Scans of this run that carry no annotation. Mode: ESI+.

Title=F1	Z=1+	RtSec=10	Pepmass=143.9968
1. 71.9527(1%)
2. 78.9973(1%)
3. 83.9302(6%)
4. 84.9379(4%)
5. 84.9598(100%)
6. 88.0762(1%)
7. 97.0077(8%)
8. 102.0133(3%)
9. 102.9486(5%)
10. 102.9702(16%)
11. 119.9513(5%)
12. 120.0236(33%)
13. 120.9653(2%)
14. 120.9811(6%)
15. 121.9658(9%)
16. 122.0192(44%)
17. 124.9561(1%)
18. 125.9647(1%)
19. 125.9871(2%)
20. 126.9560(2%)
$$$$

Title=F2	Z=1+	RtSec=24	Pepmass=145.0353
1. 62.9294(1%)
2. 72.9374(7%)
3. 78.9973(2%)
4. 84.0189(1%)
5. 84.9597(16%)
6. 90.9476(4%)
7. 97.0077(8%)
8. 102.9705(1%)
9. 103.9558(1%)
10. 104.0088(2%)
11. 113.9634(9%)
12. 116.9662(8%)
13. 121.9662(11%)
14. 122.0192(100%)
15. 126.9560(2%)
16. 130.9819(23%)
17. 131.9741(5%)
$$$$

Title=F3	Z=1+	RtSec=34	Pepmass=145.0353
1. 78.9971(1%)
2. 84.9598(16%)
3. 97.0076(6%)
4. 102.9704(1%)
5. 104.0086(4%)
6. 120.0236(2%)
7. 121.9662(15%)
8. 122.0193(100%)
9. 145.0358(1%)
$$$$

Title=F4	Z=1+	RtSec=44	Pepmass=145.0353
1. 62.9295(2%)
2. 78.9972(2%)
3. 84.9597(16%)
4. 97.0077(9%)
5. 104.0085(4%)
6. 121.9658(10%)
7. 122.0192(100%)
8. 123.0221(1%)
9. 145.0358(1%)
$$$$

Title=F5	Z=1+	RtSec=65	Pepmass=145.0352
1. 62.9294(1%)
2. 78.9974(1%)
3. 84.9597(15%)
4. 97.0075(8%)
5. 102.9702(2%)
6. 104.0084(4%)
7. 121.9661(13%)
8. 122.0192(100%)
9. 123.0227(1%)
10. 145.0351(2%)
$$$$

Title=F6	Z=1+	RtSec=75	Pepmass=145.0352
1. 78.9972(1%)
2. 84.9597(13%)
3. 97.0077(8%)
4. 102.9701(2%)
5. 103.9559(1%)
6. 104.0089(2%)
7. 120.0232(1%)
8. 121.9662(11%)
9. 122.0192(100%)
10. 145.0351(1%)
$$$$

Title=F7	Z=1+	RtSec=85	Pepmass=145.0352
1. 62.9297(2%)
2. 84.9597(16%)
3. 97.0074(8%)
4. 104.0089(4%)
5. 121.9659(12%)
6. 122.0191(100%)
$$$$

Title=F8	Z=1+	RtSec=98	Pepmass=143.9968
1. 56.9653(1%)
2. 60.9869(4%)
3. 62.9295(1%)
4. 63.0739(1%)
5. 71.9521(1%)
6. 78.9971(5%)
7. 84.9378(1%)
8. 84.9597(100%)
9. 92.1037(1%)
10. 97.0076(16%)
11. 98.9700(1%)
12. 102.0129(4%)
13. 102.9481(1%)
14. 102.9704(18%)
15. 104.0087(2%)
16. 120.0235(45%)
17. 120.9806(4%)
18. 121.0275(1%)
19. 121.9662(8%)
20. 122.0192(55%)
21. 143.9967(2%)
$$$$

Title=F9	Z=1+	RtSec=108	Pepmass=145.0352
1. 78.9972(1%)
2. 84.9597(14%)
3. 97.0074(9%)
4. 102.9702(1%)
5. 104.0086(3%)
6. 121.9660(12%)
7. 122.0192(100%)
8. 123.0223(3%)
9. 145.0350(1%)
$$$$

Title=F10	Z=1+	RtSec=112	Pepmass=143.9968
1. 60.9868(1%)
2. 62.9294(2%)
3. 71.9517(1%)
4. 78.9973(2%)
5. 84.9597(100%)
6. 97.0077(17%)
7. 102.0132(7%)
8. 102.9479(1%)
9. 102.9702(16%)
10. 104.0084(2%)
11. 120.0235(42%)
12. 120.9809(4%)
13. 121.0269(2%)
14. 121.9660(10%)
15. 122.0191(60%)
$$$$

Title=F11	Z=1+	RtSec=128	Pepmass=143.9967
1. 60.9868(2%)
2. 62.9294(2%)
3. 71.9522(1%)
4. 78.9971(5%)
5. 84.9597(100%)
6. 97.0075(20%)
7. 102.0128(5%)
8. 102.9702(17%)
9. 103.9553(2%)
10. 104.0085(1%)
11. 120.0234(65%)
12. 120.9809(5%)
13. 121.0271(2%)
14. 121.9661(17%)
15. 122.0191(72%)
$$$$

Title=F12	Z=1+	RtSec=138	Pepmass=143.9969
1. 56.9654(2%)
2. 56.9748(1%)
3. 60.9579(2%)
4. 60.9869(2%)
5. 62.9294(3%)
6. 66.9083(1%)
7. 71.9522(1%)
8. 78.9973(5%)
9. 84.9598(100%)
10. 97.0076(28%)
11. 102.0130(6%)
12. 102.9703(14%)
13. 104.0085(2%)
14. 120.0235(80%)
15. 120.9653(1%)
16. 120.9806(6%)
17. 121.9661(21%)
18. 122.0192(91%)
19. 143.9971(1%)
$$$$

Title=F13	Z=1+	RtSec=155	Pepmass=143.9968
1. 56.9652(2%)
2. 60.9580(2%)
3. 60.9869(6%)
4. 62.9295(3%)
5. 71.9518(1%)
6. 78.9973(6%)
7. 84.9597(93%)
8. 90.9658(1%)
9. 97.0075(27%)
10. 102.0131(9%)
11. 102.9701(15%)
12. 103.9554(3%)
13. 104.0084(2%)
14. 120.0235(78%)
15. 120.9652(2%)
16. 120.9809(2%)
17. 121.0270(2%)
18. 121.9661(25%)
19. 122.0192(100%)
$$$$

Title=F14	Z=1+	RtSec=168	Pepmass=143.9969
1. 56.9654(2%)
2. 60.9581(2%)
3. 60.9869(2%)
4. 62.9295(4%)
5. 71.9527(1%)
6. 78.9973(10%)
7. 79.0179(2%)
8. 81.9769(1%)
9. 84.9598(89%)
10. 89.8898(1%)
11. 97.0077(32%)
12. 102.0129(10%)
13. 102.9702(15%)
14. 104.0081(4%)
15. 120.0236(84%)
16. 120.9810(2%)
17. 121.9661(30%)
18. 122.0192(100%)
19. 143.9975(2%)
$$$$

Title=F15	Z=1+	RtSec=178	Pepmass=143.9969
1. 60.9580(2%)
2. 60.9868(1%)
3. 62.9295(5%)
4. 71.9523(2%)
5. 78.9972(8%)
6. 79.0183(4%)
7. 84.9598(70%)
8. 88.0232(1%)
9. 97.0076(25%)
10. 102.0132(8%)
11. 102.9705(9%)
12. 102.9760(1%)
13. 103.9555(3%)
14. 104.0086(4%)
15. 120.0236(70%)
16. 120.9648(1%)
17. 120.9810(4%)
18. 121.0270(2%)
19. 121.9662(27%)
20. 122.0192(100%)
$$$$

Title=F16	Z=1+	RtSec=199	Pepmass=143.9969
1. 56.9652(2%)
2. 60.9581(6%)
3. 60.9868(2%)
4. 62.9294(6%)
5. 78.9970(8%)
6. 79.0179(6%)
7. 84.9598(67%)
8. 88.0232(2%)
9. 97.0076(22%)
10. 102.0131(7%)
11. 102.9704(9%)
12. 103.9559(5%)
13. 104.0085(2%)
14. 120.0235(59%)
15. 120.9813(1%)
16. 121.0273(1%)
17. 121.9660(33%)
18. 122.0192(100%)
$$$$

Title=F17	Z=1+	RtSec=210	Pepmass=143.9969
1. 60.9584(7%)
2. 60.9870(2%)
3. 62.9296(5%)
4. 78.9972(8%)
5. 79.0180(2%)
6. 84.9598(62%)
7. 88.0231(1%)
8. 97.0076(20%)
9. 102.0133(6%)
10. 102.9703(12%)
11. 103.9559(4%)
12. 104.0088(2%)
13. 120.0236(69%)
14. 120.9812(2%)
15. 121.0272(2%)
16. 121.9661(33%)
17. 122.0192(100%)
$$$$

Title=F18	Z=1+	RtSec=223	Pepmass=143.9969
1. 56.9654(1%)
2. 60.9584(4%)
3. 60.9871(1%)
4. 62.9295(7%)
5. 78.9976(4%)
6. 79.0183(5%)
7. 84.9598(53%)
8. 88.0234(2%)
9. 97.0077(20%)
10. 102.0132(4%)
11. 102.9702(9%)
12. 103.9561(4%)
13. 104.0088(1%)
14. 120.0236(58%)
15. 120.9810(2%)
16. 121.0277(2%)
17. 121.9661(36%)
18. 122.0192(100%)
$$$$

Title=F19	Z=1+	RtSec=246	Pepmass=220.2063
1. 90.9770(32%)
2. 156.9697(19%)
3. 163.8368(6%)
4. 220.2059(100%)
$$$$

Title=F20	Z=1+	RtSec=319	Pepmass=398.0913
1. 59.0614(2%)
2. 64.9775(2%)
3. 132.1033(3%)
4. 160.0644(2%)
5. 258.0796(12%)
6. 259.1810(3%)
7. 276.0905(15%)
8. 298.0738(18%)
9. 316.0853(71%)
10. 328.0848(6%)
11. 334.0962(12%)
12. 346.0950(4%)
13. 370.0595(13%)
14. 390.1302(3%)
15. 398.0907(100%)
$$$$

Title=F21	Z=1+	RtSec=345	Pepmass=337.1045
1. 62.9906(2%)
2. 337.1028(100%)
$$$$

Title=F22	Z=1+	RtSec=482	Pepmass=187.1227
1. 63.9190(3%)
2. 83.0856(4%)
3. 84.0211(4%)
4. 88.0213(34%)
5. 122.9644(30%)
6. 123.9655(5%)
7. 145.9798(7%)
8. 154.9541(4%)
9. 187.1221(100%)
$$$$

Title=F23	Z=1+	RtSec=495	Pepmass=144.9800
1. 62.9294(21%)
2. 80.9394(1%)
3. 103.9555(14%)
4. 121.9661(100%)
5. 122.9705(1%)
6. 144.9820(4%)
$$$$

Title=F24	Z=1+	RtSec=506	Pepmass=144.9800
1. 62.9294(21%)
2. 80.9394(1%)
3. 103.9555(13%)
4. 121.9660(100%)
5. 122.9700(1%)
6. 144.9820(4%)
$$$$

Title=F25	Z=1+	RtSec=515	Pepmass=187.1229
1. 83.0857(3%)
2. 88.0216(24%)
3. 103.9454(3%)
4. 122.9643(19%)
5. 123.9645(5%)
6. 128.9148(3%)
7. 145.9807(4%)
8. 154.9552(4%)
9. 170.9822(3%)
10. 187.1223(100%)
$$$$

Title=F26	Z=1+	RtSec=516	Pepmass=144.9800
1. 62.9294(21%)
2. 80.9396(1%)
3. 103.9555(13%)
4. 121.9660(100%)
5. 122.9700(1%)
6. 144.9820(4%)
$$$$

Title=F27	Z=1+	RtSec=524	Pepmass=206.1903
1. 72.9373(1%)
2. 80.9480(3%)
3. 104.0876(1%)
4. 113.9636(20%)
5. 114.9657(7%)
6. 115.9640(86%)
7. 116.0524(2%)
8. 116.9719(3%)
9. 131.9739(6%)
10. 132.9764(2%)
11. 133.9744(25%)
12. 148.1112(2%)
13. 156.9911(2%)
14. 162.1271(2%)
15. 165.9910(8%)
16. 184.0014(9%)
17. 194.7999(2%)
18. 206.1902(100%)
$$$$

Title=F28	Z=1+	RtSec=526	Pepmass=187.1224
1. 52.0620(2%)
2. 53.0409(2%)
3. 88.0216(14%)
4. 122.9645(16%)
5. 123.9639(4%)
6. 187.1228(100%)
$$$$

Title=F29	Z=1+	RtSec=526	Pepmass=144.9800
1. 62.9294(19%)
2. 103.9554(12%)
3. 121.9660(100%)
4. 122.9701(1%)
5. 144.9820(4%)
$$$$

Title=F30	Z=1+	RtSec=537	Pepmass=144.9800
1. 62.9294(21%)
2. 80.9395(1%)
3. 103.9555(13%)
4. 121.9660(100%)
5. 122.9703(1%)
6. 144.9821(4%)
$$$$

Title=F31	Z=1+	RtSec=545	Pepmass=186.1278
1. 83.0852(8%)
2. 88.0213(55%)
3. 122.9644(77%)
4. 144.9367(8%)
5. 145.1828(8%)
6. 145.9795(17%)
7. 146.0955(8%)
8. 186.1275(100%)
$$$$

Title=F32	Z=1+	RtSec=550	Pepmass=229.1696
1. 128.9473(2%)
2. 229.1696(100%)
$$$$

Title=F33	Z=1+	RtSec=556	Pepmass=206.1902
1. 80.9479(1%)
2. 100.8615(1%)
3. 113.9634(10%)
4. 114.9662(2%)
5. 115.9640(67%)
6. 116.0533(1%)
7. 116.9717(2%)
8. 131.9739(2%)
9. 132.9759(1%)
10. 133.9746(17%)
11. 134.0959(2%)
12. 148.1114(2%)
13. 156.9903(1%)
14. 162.1284(2%)
15. 163.1337(2%)
16. 165.9909(5%)
17. 184.0016(6%)
18. 206.1903(100%)
$$$$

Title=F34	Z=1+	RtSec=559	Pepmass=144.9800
1. 62.9294(18%)
2. 103.9555(12%)
3. 121.9661(100%)
4. 122.9696(1%)
5. 144.9821(4%)
$$$$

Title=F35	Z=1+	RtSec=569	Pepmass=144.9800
1. 62.9294(20%)
2. 103.9555(13%)
3. 120.9647(1%)
4. 121.9661(100%)
5. 122.9696(1%)
6. 131.9614(1%)
7. 144.9820(4%)
$$$$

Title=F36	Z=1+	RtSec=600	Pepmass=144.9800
1. 62.9295(20%)
2. 103.9556(13%)
3. 120.9648(1%)
4. 121.9662(100%)
5. 144.9823(4%)
$$$$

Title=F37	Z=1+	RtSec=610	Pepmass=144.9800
1. 62.9294(18%)
2. 103.9555(13%)
3. 121.9660(100%)
4. 144.9822(5%)
$$$$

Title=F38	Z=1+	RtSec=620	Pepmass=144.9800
1. 62.9295(23%)
2. 103.9555(15%)
3. 120.9649(1%)
4. 121.9661(100%)
5. 144.9824(3%)
$$$$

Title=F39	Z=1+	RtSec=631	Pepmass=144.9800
1. 62.9294(19%)
2. 103.9556(13%)
3. 121.9661(100%)
4. 144.9827(4%)
$$$$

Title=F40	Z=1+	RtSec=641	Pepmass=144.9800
1. 62.9294(18%)
2. 103.9556(13%)
3. 121.9661(100%)
4. 144.9820(5%)
$$$$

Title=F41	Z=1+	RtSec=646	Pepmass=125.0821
1. 83.0605(8%)
2. 84.0445(6%)
3. 84.0557(7%)
4. 107.0602(3%)
5. 116.9718(8%)
6. 125.0822(100%)
$$$$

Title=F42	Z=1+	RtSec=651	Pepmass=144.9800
1. 62.9295(19%)
2. 103.9556(12%)
3. 121.9662(100%)
4. 122.9695(1%)
5. 144.9823(5%)
$$$$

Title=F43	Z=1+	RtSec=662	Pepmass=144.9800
1. 62.9295(21%)
2. 103.9556(13%)
3. 121.9662(100%)
4. 122.9695(1%)
5. 144.9821(5%)
$$$$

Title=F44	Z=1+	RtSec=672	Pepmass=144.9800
1. 62.9295(18%)
2. 103.9556(12%)
3. 121.9662(100%)
4. 122.9697(1%)
5. 144.9821(4%)
$$$$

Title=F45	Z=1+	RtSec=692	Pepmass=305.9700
1. 61.8859(4%)
2. 87.9771(100%)
3. 152.9649(25%)
4. 195.9707(11%)
5. 257.8322(6%)
$$$$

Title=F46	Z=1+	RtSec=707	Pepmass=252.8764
1. 64.9777(5%)
2. 85.0810(3%)
3. 87.9771(4%)
4. 184.8889(100%)
$$$$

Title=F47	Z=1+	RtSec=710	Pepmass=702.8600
1. 90.9767(51%)
2. 149.0141(2%)
3. 149.0466(2%)
4. 158.9641(62%)
5. 166.9590(3%)
6. 226.9515(100%)
7. 294.9374(4%)
8. 362.9277(13%)
9. 421.8818(3%)
10. 498.7328(3%)
11. 645.3508(3%)
$$$$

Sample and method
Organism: Rattus
Mass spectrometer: Q Exactive
Preparation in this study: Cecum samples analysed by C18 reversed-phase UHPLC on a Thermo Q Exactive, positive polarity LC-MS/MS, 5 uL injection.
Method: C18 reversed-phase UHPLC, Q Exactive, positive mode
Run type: standard
Material: standard mix
Study: SEED - Rat Cecum
